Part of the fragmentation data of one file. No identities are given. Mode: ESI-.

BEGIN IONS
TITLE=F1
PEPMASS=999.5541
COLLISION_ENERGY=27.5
71.013 9
89.023 8
101.023 8
111.080 7
113.023 4
197.118 36
211.133 6
291.197 24
309.207 100
310.211 5
397.135 21
415.146 13
END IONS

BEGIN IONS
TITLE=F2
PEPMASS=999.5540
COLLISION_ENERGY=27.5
71.013 12
89.023 10
97.028 6
101.023 8
111.080 6
113.023 5
197.118 27
211.134 5
291.197 34
309.207 100
310.211 7
397.135 25
415.146 14
707.349 4
END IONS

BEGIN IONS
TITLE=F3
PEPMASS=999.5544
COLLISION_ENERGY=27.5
71.013 13
89.023 9
97.028 7
101.023 8
113.023 5
171.102 5
197.118 14
211.134 5
291.197 37
309.207 100
310.211 7
397.135 24
415.146 13
END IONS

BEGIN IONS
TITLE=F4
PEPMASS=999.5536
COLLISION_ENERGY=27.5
71.013 12
89.023 11
101.023 8
113.023 5
247.206 4
291.197 36
309.207 100
310.211 7
397.135 16
415.146 7
689.339 5
707.349 14
999.554 7
END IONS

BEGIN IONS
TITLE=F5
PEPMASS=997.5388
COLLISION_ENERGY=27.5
71.013 17
85.028 5
87.008 5
89.023 15
97.028 5
101.023 16
109.065 8
111.081 6
113.023 7
119.034 4
125.023 6
179.056 6
197.118 27
209.118 6
211.133 6
235.082 5
245.190 6
289.181 100
290.184 5
291.197 31
307.192 8
309.207 81
310.211 5
397.136 39
415.146 17
END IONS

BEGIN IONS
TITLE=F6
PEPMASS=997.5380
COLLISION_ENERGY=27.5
71.013 25
85.028 8
87.008 6
89.023 17
97.029 5
101.023 17
111.080 10
113.023 10
119.034 6
125.023 7
132.029 6
163.112 7
179.055 6
183.138 8
197.118 54
209.118 20
211.134 11
227.129 7
235.082 7
245.191 12
263.202 11
289.181 44
291.197 24
307.192 56
309.207 100
397.135 37
415.147 22
705.328 6
END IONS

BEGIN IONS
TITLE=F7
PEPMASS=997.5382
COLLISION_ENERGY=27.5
71.013 20
87.008 5
89.023 15
101.023 13
109.065 9
111.081 8
113.023 8
119.034 5
125.023 6
169.122 5
179.056 5
197.118 43
211.134 7
235.081 4
245.190 6
263.202 4
289.181 100
290.185 5
291.197 19
307.191 10
309.207 93
397.135 41
415.145 18
687.320 4
END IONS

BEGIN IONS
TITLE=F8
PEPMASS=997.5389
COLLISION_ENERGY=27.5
71.013 30
85.028 8
87.007 6
89.023 25
97.028 11
101.023 21
111.080 8
113.023 12
119.034 8
125.023 7
125.096 6
163.112 9
165.128 7
179.056 8
185.117 7
191.143 8
197.118 39
209.118 22
211.133 10
235.082 7
245.191 14
263.201 7
289.181 65
291.197 43
307.192 67
309.207 100
397.135 47
415.146 20
END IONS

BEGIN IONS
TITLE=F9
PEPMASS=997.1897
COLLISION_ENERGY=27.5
151.003 7
178.998 4
243.030 7
255.030 20
271.025 40
300.027 84
301.035 30
505.099 100
506.102 10
END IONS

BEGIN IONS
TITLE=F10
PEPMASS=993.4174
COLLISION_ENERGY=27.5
71.013 20
72.992 5
83.013 4
85.028 5
87.008 10
89.023 12
99.008 4
101.023 10
113.024 7
115.003 5
125.024 7
142.997 6
165.128 5
174.016 6
175.024 8
183.138 38
209.118 8
211.133 31
397.134 4
819.403 100
820.408 12
875.389 8
975.411 15
993.413 7
END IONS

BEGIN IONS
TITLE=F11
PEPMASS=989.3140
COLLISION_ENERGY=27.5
71.013 15
75.007 5
85.028 11
89.023 5
99.007 4
113.023 9
173.045 7
233.066 28
249.061 8
255.030 12
271.025 22
300.028 46
301.033 6
565.214 100
566.215 6
609.146 42
610.152 5
END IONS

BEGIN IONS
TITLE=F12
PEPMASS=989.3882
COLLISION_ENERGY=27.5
71.013 22
72.992 9
85.028 7
87.008 11
89.023 8
99.008 9
101.023 8
112.987 7
115.003 16
142.998 19
173.008 9
174.016 20
175.024 24
183.139 8
211.134 100
223.133 4
263.129 4
329.161 6
447.223 9
623.345 8
641.356 14
679.335 4
697.344 14
715.356 5
737.341 9
755.349 7
797.361 19
815.370 5
END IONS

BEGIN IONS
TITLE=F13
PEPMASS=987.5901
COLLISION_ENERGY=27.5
71.013 9
89.023 9
101.023 9
197.118 8
211.133 16
277.217 20
293.213 9
311.223 100
312.227 10
397.136 38
415.146 10
END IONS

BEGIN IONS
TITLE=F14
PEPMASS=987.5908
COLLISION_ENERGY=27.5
195.139 8
293.212 7
311.223 100
312.226 5
397.135 4
END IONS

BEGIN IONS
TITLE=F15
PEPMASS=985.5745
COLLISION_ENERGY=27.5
71.013 13
85.028 11
89.023 12
101.023 10
113.023 5
125.023 5
171.102 30
179.056 5
211.133 13
229.144 8
277.217 19
291.197 4
309.207 12
327.218 100
328.221 6
397.135 22
415.146 15
707.349 5
725.363 5
END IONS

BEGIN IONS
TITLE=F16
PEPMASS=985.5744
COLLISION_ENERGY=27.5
277.217 8
291.197 24
309.207 100
310.210 6
397.135 11
415.146 4
END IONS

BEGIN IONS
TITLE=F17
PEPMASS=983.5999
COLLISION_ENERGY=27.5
211.133 5
291.197 22
309.207 100
310.211 7
END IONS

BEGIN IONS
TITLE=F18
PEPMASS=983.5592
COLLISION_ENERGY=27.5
71.013 13
89.023 13
101.023 9
111.080 8
113.023 6
179.056 4
195.139 6
197.118 39
211.133 7
223.133 5
275.202 4
291.197 15
293.212 98
294.216 7
309.207 100
310.210 7
397.135 32
415.146 24
END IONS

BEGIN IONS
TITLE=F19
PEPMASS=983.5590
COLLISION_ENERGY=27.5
71.013 15
85.028 5
89.023 12
97.028 5
101.023 12
111.080 5
113.023 7
125.023 4
195.138 8
197.118 23
211.133 5
223.133 6
235.082 4
275.201 7
291.197 25
293.212 100
294.216 6
309.207 70
397.135 32
415.146 17
END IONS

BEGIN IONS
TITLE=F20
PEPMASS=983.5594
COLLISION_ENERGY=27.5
71.013 16
89.023 13
97.028 7
101.023 11
111.080 4
113.023 7
125.024 4
171.102 5
179.055 5
195.139 9
197.118 19
211.133 5
223.134 6
235.082 4
275.202 6
291.197 22
293.212 100
294.215 7
309.207 87
310.211 7
397.135 34
415.146 21
END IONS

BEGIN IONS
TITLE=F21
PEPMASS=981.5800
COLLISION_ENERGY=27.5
84.021 4
97.065 6
171.102 16
193.123 10
209.118 4
211.134 5
225.149 14
243.160 6
341.233 100
342.237 8
621.328 16
639.339 4
END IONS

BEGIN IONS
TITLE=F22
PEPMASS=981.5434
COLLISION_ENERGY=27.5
71.013 20
85.028 5
89.023 13
97.065 4
101.023 13
113.023 9
119.034 5
125.024 5
151.112 5
165.127 6
179.055 5
181.123 5
195.138 8
209.118 16
211.134 4
223.134 7
227.129 11
245.191 6
263.201 9
289.181 12
293.212 100
294.216 9
307.192 39
397.136 25
415.146 11
607.262 10
705.335 6
883.470 13
END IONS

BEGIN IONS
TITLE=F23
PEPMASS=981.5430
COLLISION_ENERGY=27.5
71.013 18
83.013 5
85.028 5
87.008 6
89.023 14
96.959 5
97.028 6
101.023 12
113.023 7
125.023 7
163.112 5
179.055 5
191.144 5
195.138 7
209.118 14
223.133 7
235.082 5
245.191 9
275.201 6
289.181 46
291.196 6
293.212 100
294.215 9
307.192 41
309.207 5
397.135 31
415.145 13
981.531 5
END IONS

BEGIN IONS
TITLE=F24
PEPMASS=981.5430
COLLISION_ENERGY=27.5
71.013 20
87.008 6
89.023 17
96.959 6
101.023 12
113.023 9
125.023 8
151.112 5
165.128 7
179.055 5
195.138 8
209.118 17
211.133 5
223.133 6
227.128 11
245.191 6
263.202 7
275.201 5
289.180 10
293.212 100
294.216 7
307.192 39
397.135 29
415.148 9
607.261 10
705.336 8
883.468 11
981.528 5
END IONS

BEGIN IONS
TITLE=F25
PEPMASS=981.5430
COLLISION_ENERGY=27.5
71.013 15
89.023 11
101.023 11
109.065 7
113.023 7
125.023 5
179.055 5
195.138 7
223.133 5
275.201 5
289.181 86
290.185 6
291.196 6
293.212 100
294.216 7
307.192 7
309.208 5
397.135 33
415.146 14
END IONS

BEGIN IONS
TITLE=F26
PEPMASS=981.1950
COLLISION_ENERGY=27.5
227.035 17
229.050 6
255.030 42
257.045 4
271.025 9
284.033 55
285.040 63
300.028 15
301.035 9
447.093 20
489.104 100
490.108 7
END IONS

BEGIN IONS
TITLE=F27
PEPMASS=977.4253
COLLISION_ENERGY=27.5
71.013 21
72.992 9
85.028 5
87.007 12
89.023 10
96.959 7
99.007 5
101.023 11
112.987 8
113.023 6
115.003 12
125.023 6
142.998 21
173.009 5
174.016 15
175.024 20
183.138 8
211.133 100
289.072 5
329.160 5
379.124 6
397.135 22
415.146 5
591.265 12
609.277 14
785.399 5
859.399 6
977.414 9
END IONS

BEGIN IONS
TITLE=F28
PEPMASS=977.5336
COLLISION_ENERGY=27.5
71.013 17
72.992 8
87.008 4
88.987 4
89.023 14
101.023 12
113.024 7
141.017 4
171.101 5
179.056 5
195.137 6
209.118 8
211.133 68
275.202 9
289.181 7
293.212 100
294.214 5
307.192 6
397.136 35
398.140 4
415.145 16
609.274 8
END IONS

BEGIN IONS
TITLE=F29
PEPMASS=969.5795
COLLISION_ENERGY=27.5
71.013 11
89.023 8
101.023 9
113.023 5
116.928 8
195.138 17
223.134 5
277.218 13
293.212 77
294.216 6
295.228 100
296.231 6
397.135 26
415.146 15
END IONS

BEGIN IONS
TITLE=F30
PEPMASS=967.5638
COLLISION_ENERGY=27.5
71.013 26
85.028 6
87.008 6
89.023 22
97.028 5
101.023 19
113.023 10
119.034 6
125.023 8
143.034 4
161.045 5
165.127 10
179.055 4
235.082 11
247.206 4
277.217 62
291.197 32
305.088 4
397.135 100
398.138 4
415.146 34
END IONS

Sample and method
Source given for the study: Albizia julibrissin
Instrument: Q Exactive
Project: Reference metabolome of Albizia julibrissin, several tissues, redundant spectra removed
